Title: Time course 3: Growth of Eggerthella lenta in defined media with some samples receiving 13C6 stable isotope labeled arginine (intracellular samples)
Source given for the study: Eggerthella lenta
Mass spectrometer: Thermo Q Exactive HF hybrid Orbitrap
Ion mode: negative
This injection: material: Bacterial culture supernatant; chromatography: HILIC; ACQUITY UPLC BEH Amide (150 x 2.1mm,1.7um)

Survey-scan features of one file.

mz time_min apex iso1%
214.8802 1.23 1.4e6 3
207.9188 1.23 5.2e5 -
187.8611 1.23 5.0e5 -
116.0354 1.23 3.4e5 -
336.8591 1.23 2.8e5 9
157.8721 1.23 2.7e5 -
195.9060 1.23 1.5e5 -
114.9341 1.23 1.2e5 -
212.8848 1.23 8.7e4 -
240.9111 1.24 3.0e5 -
140.9862 1.24 2.0e5 -
130.0874 1.27 3.1e5 -
116.0717 1.27 1.5e5 6
109.0295 1.27 1.0e5 -
61.9883 1.28 2.0e6 -
248.9220 1.28 3.6e5 -
243.1603 1.28 1.0e5 -
91.0038 1.29 2.6e6 -
115.9208 1.30 1.9e6 -
116.9209 1.30 1.9e5 9
113.9263 1.30 1.1e5 -
101.9338 1.30 1.0e5 -
116.9287 1.31 1.1e6 -
91.0038 1.32 2.4e6 -
173.9262 1.32 6.4e5 1
129.9363 1.32 9.7e4 -
242.1764 1.34 1.1e6 13
61.9883 1.34 1.1e6 -
163.8974 1.34 1.1e5 -
348.8595 1.34 8.2e4 -
228.1606 1.37 3.0e5 -
116.9287 1.39 1.1e6 -
132.8679 1.39 2.2e5 -
225.8975 1.39 1.7e5 -
215.8686 1.39 1.7e5 -
91.0037 1.41 2.5e6 -
61.9883 1.41 1.2e6 -
214.1450 1.42 1.2e5 -
187.0976 1.44 1.4e5 -
85.9997 1.45 8.4e4 -
61.9883 1.46 1.5e6 -
219.8455 1.46 8.7e4 -
265.8511 1.47 1.4e5 -
102.9488 1.50 3.6e5 -
132.8679 1.50 3.3e5 -
299.9192 1.50 1.4e5 12
217.8657 1.51 1.2e5 -
267.8481 1.55 8.1e4 -
91.0038 1.59 2.6e6 -
61.9883 1.59 1.5e6 -
186.1137 1.61 2.0e5 9
349.8676 1.63 1.4e5 -
366.8577 1.63 8.7e4 18
146.9387 1.64 2.2e6 -
235.9263 1.64 8.6e5 -
116.0354 1.64 5.0e5 -
132.8679 1.64 3.8e5 -
82.9542 1.64 1.8e5 -
386.8416 1.64 9.7e4 16
91.0038 1.66 2.2e6 -
102.9488 1.66 3.8e5 -
132.8679 1.68 4.0e5 -
68.9958 1.69 2.2e5 -
165.0193 1.72 1.3e5 -
61.9883 1.75 1.6e6 -
172.0980 1.75 8.7e4 -
137.0357 1.77 3.5e5 7
61.9882 1.78 1.1e6 -
102.9488 1.79 3.6e5 -
61.9883 1.83 1.7e6 -
116.0717 1.84 9.2e4 -
91.0038 1.88 2.8e6 -
61.9883 1.88 1.7e6 -
132.8679 1.88 4.0e5 -
136.8631 1.89 1.3e5 -
142.0510 1.89 1.2e5 -
102.9488 1.94 3.2e5 -
145.0507 2.04 1.6e5 -
61.9883 2.08 2.2e6 -
116.0356 2.08 3.5e5 -
241.8992 2.09 2.2e6 2
214.8802 2.09 2.0e6 3
224.9089 2.09 3.2e5 -
245.8949 2.09 2.8e5 -
168.8871 2.09 2.0e5 -
195.9061 2.09 1.8e5 -
239.9036 2.09 1.7e5 -
240.9023 2.09 1.5e5 -
212.8849 2.09 1.1e5 -
226.9093 2.09 9.4e4 -
91.0038 2.10 2.6e6 -
61.9883 2.10 2.3e6 -
132.8679 2.12 2.9e5 -
99.9259 2.13 8.8e4 -
61.9883 2.20 1.7e6 -
132.8679 2.20 3.1e5 -
102.9490 2.26 2.5e5 -
61.9884 2.32 1.1e6 -
91.0038 2.35 2.5e6 -
105.9895 2.41 2.8e5 -
89.0245 2.41 1.0e5 -
61.9883 2.44 1.6e6 -
61.9883 2.50 1.5e6 -
102.9488 2.53 2.6e5 -
89.0245 2.55 1.0e5 -
91.0038 2.56 2.5e6 -
61.9883 2.57 1.6e6 -
116.9209 2.57 9.0e4 -
102.0197 2.57 8.8e4 -
91.0037 2.59 2.6e6 -
135.0107 2.62 1.4e5 -
89.0053 2.74 2.4e5 -
91.0038 2.75 2.7e6 -
61.9883 2.75 1.8e6 -
89.0053 2.79 2.4e5 -
133.0122 2.79 1.4e5 -
91.0037 2.80 2.5e6 -
105.0172 2.80 2.2e5 -
104.0209 2.80 1.1e5 -
100.9337 2.81 3.8e5 -
205.0141 2.81 1.9e5 -
204.0177 2.81 1.5e5 -
160.9356 2.81 1.0e5 -
91.0037 2.85 2.7e6 -
135.0107 2.85 3.1e5 -
89.0245 2.86 1.0e5 -
61.9883 2.88 1.7e6 -
61.9883 2.93 1.8e6 -
133.0121 2.93 1.1e5 -
132.8679 2.95 2.0e5 -
89.0245 2.99 9.9e4 -
132.8679 3.00 2.0e5 -
61.9883 3.03 1.7e6 -
91.0037 3.04 2.5e6 -
61.9882 3.08 1.5e6 -
61.9883 3.13 1.7e6 -
91.0037 3.14 2.6e6 -
132.8679 3.15 2.1e5 -
61.9883 3.18 1.7e6 -
61.9882 3.22 1.1e6 -
116.9209 3.24 9.6e4 8
61.9883 3.31 1.7e6 -
132.8679 3.31 2.0e5 -
181.0719 3.36 1.5e5 -
61.9883 3.38 1.3e6 -
132.8679 3.41 2.0e5 -
135.0107 3.41 9.3e4 -
61.9883 3.42 1.5e6 -
142.0510 3.42 9.8e4 -
91.0038 3.53 2.7e6 -
132.8679 3.55 2.0e5 -
91.0038 3.63 2.6e6 -
105.9895 3.63 2.9e5 -
99.9259 3.63 1.1e5 -
102.9491 3.75 1.3e5 -
116.9209 3.79 9.4e4 10
61.9883 3.89 1.6e6 -
100.9337 3.89 4.3e5 -
259.8163 3.89 9.8e4 -
105.9895 3.90 3.4e5 -
132.8679 3.90 1.8e5 -
91.0038 3.93 2.1e6 -
61.9883 3.99 1.4e6 -
255.8224 3.99 3.0e5 -
112.9857 4.05 2.7e6 2
115.9208 4.05 9.2e5 -
105.9895 4.05 3.4e5 -
68.9958 4.05 3.2e5 -
257.8194 4.05 2.9e5 -
89.0245 4.05 1.6e5 -
85.9997 4.05 1.1e5 -
116.9209 4.05 1.0e5 -
132.8679 4.07 1.9e5 -
61.9883 4.14 1.3e6 -
91.0038 4.17 2.8e6 -
61.9883 4.24 1.8e6 -
115.9208 4.28 4.4e5 -
132.8679 4.28 3.0e5 -
61.9883 4.29 1.9e6 -
102.9488 4.29 2.2e5 -
105.9895 4.32 3.7e5 -
115.9208 4.36 3.8e5 -
91.0037 4.37 2.7e6 -
61.9883 4.37 1.9e6 -
105.9895 4.38 3.8e5 -
61.9883 4.44 1.8e6 -
61.9883 4.47 2.0e6 -
115.9208 4.49 3.0e5 -
115.9207 4.56 2.3e5 -
245.8949 4.56 2.2e5 -
91.0037 4.59 2.7e6 -
243.8994 4.61 5.5e5 -
292.8965 4.61 8.6e4 -
214.8802 4.64 2.5e6 -
102.9488 4.64 2.4e5 -
240.9023 4.64 1.8e5 -
212.8849 4.64 1.7e5 -
195.9061 4.64 1.5e5 -
226.9092 4.64 9.3e4 -
213.8836 4.64 9.3e4 -
